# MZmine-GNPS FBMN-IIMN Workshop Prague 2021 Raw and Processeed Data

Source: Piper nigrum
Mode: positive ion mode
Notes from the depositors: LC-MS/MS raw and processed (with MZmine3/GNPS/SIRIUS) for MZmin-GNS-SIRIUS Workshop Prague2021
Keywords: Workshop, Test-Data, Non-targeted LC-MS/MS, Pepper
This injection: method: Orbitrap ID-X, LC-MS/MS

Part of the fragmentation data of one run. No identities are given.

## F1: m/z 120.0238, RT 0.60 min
peaks <- data.frame(mz = c(55.934, 58.065, 59.930, 60.986, 61.927, 78.930, 78.997, 96.941, 97.007, 120.023),
  RelativeIntensity = c(71, 122, 82, 134, 147, 286, 999, 172, 827, 77))

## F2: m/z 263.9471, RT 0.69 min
peaks <- data.frame(mz = c(68.982, 86.992, 105.003, 114.987, 132.998, 151.008, 184.941, 196.927, 202.951, 212.936),
  RelativeIntensity = c(141, 790, 999, 226, 573, 99, 321, 276, 200, 143))

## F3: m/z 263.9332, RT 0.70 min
peaks <- data.frame(mz = c(68.982, 86.992, 105.003, 114.987, 132.998, 174.956, 184.941, 196.927, 202.951, 212.936),
  RelativeIntensity = c(130, 784, 999, 195, 557, 98, 396, 290, 227, 229))

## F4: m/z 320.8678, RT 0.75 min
peaks <- data.frame(mz = c(84.911, 111.055, 122.924, 131.049, 135.045, 141.065, 149.059, 159.076, 161.059, 173.060),
  RelativeIntensity = c(999, 33, 129, 76, 33, 68, 109, 30, 105, 35))

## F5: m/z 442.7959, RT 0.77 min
peaks <- data.frame(mz = c(188.984, 191.039, 198.967, 212.980, 216.978, 234.989, 253.000, 272.066, 295.011, 307.010),
  RelativeIntensity = c(44, 80, 49, 45, 49, 174, 999, 39, 884, 408))

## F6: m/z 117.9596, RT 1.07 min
peaks <- data.frame(mz = c(58.065, 59.073, 59.930, 76.933, 94.943),
  RelativeIntensity = c(999, 664, 33, 74, 40))

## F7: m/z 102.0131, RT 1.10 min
peaks <- data.frame(mz = c(56.049, 56.965, 58.065, 60.957, 78.997, 79.018, 97.007),
  RelativeIntensity = c(26, 999, 25, 41, 41, 33, 30))

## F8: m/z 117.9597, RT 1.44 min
peaks <- data.frame(mz = c(58.065, 59.073, 59.930, 76.933, 94.943),
  RelativeIntensity = c(999, 695, 46, 105, 51))

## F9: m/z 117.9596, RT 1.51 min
peaks <- data.frame(mz = c(58.065, 59.073, 59.930, 76.933, 94.943),
  RelativeIntensity = c(999, 670, 48, 95, 53))

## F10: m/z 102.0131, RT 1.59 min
peaks <- data.frame(mz = c(56.965, 60.957, 78.997, 79.017, 97.007),
  RelativeIntensity = c(999, 38, 47, 39, 33))

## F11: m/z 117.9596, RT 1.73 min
peaks <- data.frame(mz = c(58.065, 59.073, 59.930, 76.933, 94.943),
  RelativeIntensity = c(999, 685, 53, 113, 52))

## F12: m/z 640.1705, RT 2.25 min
peaks <- data.frame(mz = c(283.084, 284.091, 310.108, 312.123, 313.131, 328.118, 329.125, 360.089, 478.103, 478.170),
  RelativeIntensity = c(84, 76, 254, 168, 77, 999, 47, 47, 72, 215))

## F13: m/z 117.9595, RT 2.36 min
peaks <- data.frame(mz = c(58.065, 59.073, 59.930, 76.933, 94.943),
  RelativeIntensity = c(999, 688, 28, 62, 31))

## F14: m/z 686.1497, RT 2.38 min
peaks <- data.frame(mz = c(225.992, 234.990, 249.992, 268.003, 269.010, 281.011, 292.003, 304.003, 370.034, 371.042),
  RelativeIntensity = c(101, 116, 162, 228, 100, 97, 121, 443, 999, 437))

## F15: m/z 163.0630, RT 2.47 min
peaks <- data.frame(mz = c(79.054, 80.945, 84.959, 89.038, 91.054, 98.955, 103.054, 116.966, 139.982),
  RelativeIntensity = c(21, 331, 27, 27, 121, 453, 37, 999, 98))

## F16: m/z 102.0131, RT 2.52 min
peaks <- data.frame(mz = c(56.965, 79.017),
  RelativeIntensity = c(999, 36))

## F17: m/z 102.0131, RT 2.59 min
peaks <- data.frame(mz = c(56.965, 79.018),
  RelativeIntensity = c(999, 42))

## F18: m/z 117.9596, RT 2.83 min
peaks <- data.frame(mz = c(58.065, 59.073, 59.930, 76.933, 94.943),
  RelativeIntensity = c(999, 713, 37, 83, 39))

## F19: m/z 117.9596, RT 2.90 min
peaks <- data.frame(mz = c(58.065, 59.073, 59.930, 76.933, 94.943),
  RelativeIntensity = c(999, 693, 36, 74, 39))

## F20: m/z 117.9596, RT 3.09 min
peaks <- data.frame(mz = c(58.065, 59.073, 59.930, 76.933, 94.943),
  RelativeIntensity = c(999, 666, 35, 78, 41))

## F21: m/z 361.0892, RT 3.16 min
peaks <- data.frame(mz = c(87.044, 119.050, 147.045, 169.027, 197.043, 215.054),
  RelativeIntensity = c(25, 69, 999, 172, 51, 203))

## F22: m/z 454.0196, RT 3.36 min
peaks <- data.frame(mz = c(135.044, 145.028, 163.039, 235.977, 251.970, 252.981, 269.981, 275.971, 285.992, 301.987),
  RelativeIntensity = c(41, 62, 999, 138, 77, 52, 83, 355, 96, 39))

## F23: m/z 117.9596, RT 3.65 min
peaks <- data.frame(mz = c(58.065, 59.073, 59.930, 76.933, 94.943),
  RelativeIntensity = c(999, 665, 25, 58, 25))

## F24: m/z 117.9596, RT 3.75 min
peaks <- data.frame(mz = c(58.065, 59.073, 76.933, 94.944),
  RelativeIntensity = c(999, 688, 47, 28))

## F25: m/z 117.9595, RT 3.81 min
peaks <- data.frame(mz = c(58.065, 59.073, 76.933),
  RelativeIntensity = c(999, 701, 20))

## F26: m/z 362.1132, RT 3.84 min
peaks <- data.frame(mz = c(147.045, 191.072, 192.079, 215.053, 278.131, 290.129, 306.126, 333.114, 334.121, 362.115),
  RelativeIntensity = c(91, 96, 194, 82, 81, 119, 805, 65, 999, 213))

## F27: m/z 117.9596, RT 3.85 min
peaks <- data.frame(mz = c(58.065, 59.073, 76.933, 94.944),
  RelativeIntensity = c(999, 660, 48, 22))

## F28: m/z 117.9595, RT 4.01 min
peaks <- data.frame(mz = c(58.065, 59.073, 59.930, 76.933, 94.943),
  RelativeIntensity = c(999, 671, 25, 54, 30))

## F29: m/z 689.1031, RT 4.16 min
peaks <- data.frame(mz = c(370.984, 398.979, 399.988, 400.995, 411.988, 417.998, 424.995, 427.982, 441.998, 453.997),
  RelativeIntensity = c(749, 631, 499, 620, 476, 390, 680, 393, 999, 538))

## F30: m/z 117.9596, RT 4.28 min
peaks <- data.frame(mz = c(58.065, 59.073, 76.933, 94.943),
  RelativeIntensity = c(999, 678, 42, 21))
